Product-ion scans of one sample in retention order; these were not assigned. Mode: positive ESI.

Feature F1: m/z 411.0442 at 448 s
411.047: 13 / 253.088: 8 / 217.017: 86 / 195.035: 100

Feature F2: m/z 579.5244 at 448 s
522.594: 100 / 411.042: 4 / 217.017: 15 / 195.037: 7

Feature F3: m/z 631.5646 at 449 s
631.566: 71 / 579.534: 43 / 522.595: 100 / 411.050: 3 / 217.016: 15 / 195.035: 5

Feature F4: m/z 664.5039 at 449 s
638.604: 100 / 631.561: 14 / 631.475: 3 / 608.390: 3 / 579.535: 4 / 522.597: 10 / 311.293: 18 / 283.263: 18

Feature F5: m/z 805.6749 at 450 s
773.651: 100 / 773.573: 6 / 766.578: 6 / 747.602: 8 / 632.567: 41 / 631.565: 4 / 414.307: 5 / 413.304: 5 / 392.293: 3 / 184.073: 34

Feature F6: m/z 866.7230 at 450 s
814.630: 100 / 808.589: 7 / 184.073: 43

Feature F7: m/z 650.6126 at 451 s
650.613: 12 / 617.507: 100 / 610.181: 12 / 599.505: 4 / 575.501: 9 / 573.484: 6 / 379.283: 12 / 361.274: 3 / 355.069: 3 / 353.268: 8 / 313.274: 17 / 287.237: 11 / 269.226: 6

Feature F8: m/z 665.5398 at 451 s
650.617: 18 / 650.532: 52 / 617.505: 100 / 610.182: 9 / 609.396: 60 / 608.389: 14 / 599.503: 4 / 575.499: 9 / 573.481: 12 / 553.332: 43 / 552.329: 22 / 497.270: 38 / 496.268: 27 / 495.263: 6 / 441.209: 7 / 440.207: 9 / 379.285: 22 / 361.277: 3 / 353.268: 16 / 313.274: 10 / 311.292: 3 / 287.238: 5

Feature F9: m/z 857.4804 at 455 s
857.479: 100 / 831.682: 6 / 831.566: 2 / 721.504: 22 / 195.036: 60

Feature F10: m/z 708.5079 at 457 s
708.508: 92 / 704.556: 81 / 686.543: 4 / 663.449: 52 / 607.387: 23 / 563.536: 16 / 551.324: 15 / 495.264: 11 / 392.291: 47 / 313.274: 100 / 307.301: 5 / 294.315: 10 / 257.246: 4

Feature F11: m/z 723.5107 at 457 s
723.508: 100 / 708.508: 11 / 704.554: 5 / 663.449: 68 / 607.387: 19 / 551.324: 13 / 495.261: 10 / 313.273: 2 / 59.064: 5

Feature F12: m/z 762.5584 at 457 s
746.601: 100 / 723.515: 7 / 704.553: 10 / 663.453: 5 / 621.569: 3 / 605.545: 8 / 184.073: 70

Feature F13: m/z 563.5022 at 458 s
563.504: 52 / 545.546: 5 / 430.375: 100 / 429.370: 89 / 307.300: 4 / 265.270: 11 / 264.268: 13 / 191.105: 3 / 166.094: 6 / 165.090: 11

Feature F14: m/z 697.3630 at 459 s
697.363: 44 / 686.566: 100 / 686.433: 32 / 669.540: 74 / 651.534: 28 / 641.508: 76 / 389.300: 3 / 387.289: 48 / 339.289: 57 / 313.252: 11 / 295.239: 6 / 215.178: 3

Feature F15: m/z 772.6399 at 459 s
730.571: 42 / 631.561: 11 / 589.551: 13 / 392.292: 35 / 367.321: 6 / 339.290: 100 / 307.300: 5 / 294.315: 8 / 184.073: 36

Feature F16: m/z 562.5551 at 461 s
562.551: 83 / 544.542: 5 / 339.287: 100 / 282.279: 7 / 264.266: 55 / 252.269: 6 / 237.082: 12 / 195.035: 25

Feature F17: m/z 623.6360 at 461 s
565.562: 100 / 562.554: 41 / 371.057: 6 / 339.289: 29 / 327.335: 13 / 310.310: 35 / 309.326: 12 / 299.306: 13 / 282.279: 33 / 281.295: 8 / 264.268: 26 / 195.037: 6 / 59.063: 25

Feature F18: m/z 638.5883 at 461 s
638.595: 86 / 623.616: 46 / 621.534: 21 / 620.591: 27 / 603.522: 100 / 602.581: 7 / 602.521: 4 / 565.560: 32 / 562.551: 16 / 341.295: 14 / 340.292: 22 / 339.285: 31 / 338.275: 21 / 337.272: 11 / 311.293: 4 / 310.309: 6 / 283.263: 5 / 282.277: 7 / 264.268: 15 / 252.270: 3 / 59.064: 4

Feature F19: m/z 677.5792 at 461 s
669.546: 95 / 660.526: 26 / 638.607: 37 / 638.555: 50 / 623.620: 34 / 621.540: 17 / 620.600: 18 / 617.179: 8 / 603.524: 100 / 600.507: 28 / 565.567: 9 / 562.543: 9 / 380.287: 57 / 379.283: 48 / 341.298: 9 / 340.292: 19 / 339.281: 22 / 338.275: 14 / 337.272: 8 / 313.254: 11 / 311.291: 12 / 59.063: 10

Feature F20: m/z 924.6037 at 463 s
924.605: 11 / 866.655: 8 / 813.679: 57 / 795.670: 6 / 730.569: 4 / 184.073: 100

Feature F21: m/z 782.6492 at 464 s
780.112: 3 / 646.609: 7 / 641.584: 100 / 620.595: 13 / 604.602: 4 / 602.585: 29 / 590.584: 4 / 390.308: 5 / 264.268: 17 / 184.073: 42

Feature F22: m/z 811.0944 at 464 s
782.580: 100 / 751.578: 42 / 750.577: 3 / 641.585: 32 / 627.586: 27 / 620.595: 3 / 602.582: 10 / 264.269: 6 / 184.073: 31

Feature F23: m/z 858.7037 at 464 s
858.702: 10 / 815.690: 100 / 800.625: 3 / 797.681: 4 / 186.078: 4 / 185.077: 12 / 184.074: 44

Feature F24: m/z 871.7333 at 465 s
871.735: 20 / 858.710: 5 / 815.688: 13 / 813.683: 100 / 184.073: 18

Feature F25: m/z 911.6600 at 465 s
911.649: 99 / 871.736: 12 / 813.683: 100 / 184.074: 7

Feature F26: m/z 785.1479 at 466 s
774.633: 100 / 633.579: 7 / 184.072: 17

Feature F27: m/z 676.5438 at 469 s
676.550: 100 / 662.569: 56 / 659.529: 9 / 648.553: 4 / 645.544: 38 / 630.613: 5 / 627.532: 49 / 616.173: 12 / 591.496: 3 / 571.469: 16 / 407.314: 5 / 405.297: 13 / 381.300: 18 / 379.282: 6 / 377.269: 4 / 365.305: 6 / 363.289: 19 / 339.291: 29 / 337.273: 7 / 313.274: 4 / 289.252: 5 / 261.221: 6

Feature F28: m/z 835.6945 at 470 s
833.021: 4 / 817.651: 22 / 776.590: 100 / 652.599: 58 / 184.073: 4

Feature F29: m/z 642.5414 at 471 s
626.533: 100 / 591.496: 3 / 549.482: 70 / 521.454: 54 / 409.332: 7 / 385.272: 43 / 383.315: 5 / 381.299: 55 / 355.284: 74 / 353.268: 95 / 327.253: 11 / 239.238: 4 / 237.222: 7 / 219.211: 3

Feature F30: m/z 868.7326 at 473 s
868.728: 73 / 816.646: 100 / 810.595: 13 / 792.668: 8 / 758.569: 4 / 630.618: 4 / 184.073: 21

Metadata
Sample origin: Rattus norvegicus
Preparation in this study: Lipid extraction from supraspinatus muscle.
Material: supraspinatus muscle
Time: 60 days after surgery
Health: rotator cuff tear
Setting: right shoulder
Study: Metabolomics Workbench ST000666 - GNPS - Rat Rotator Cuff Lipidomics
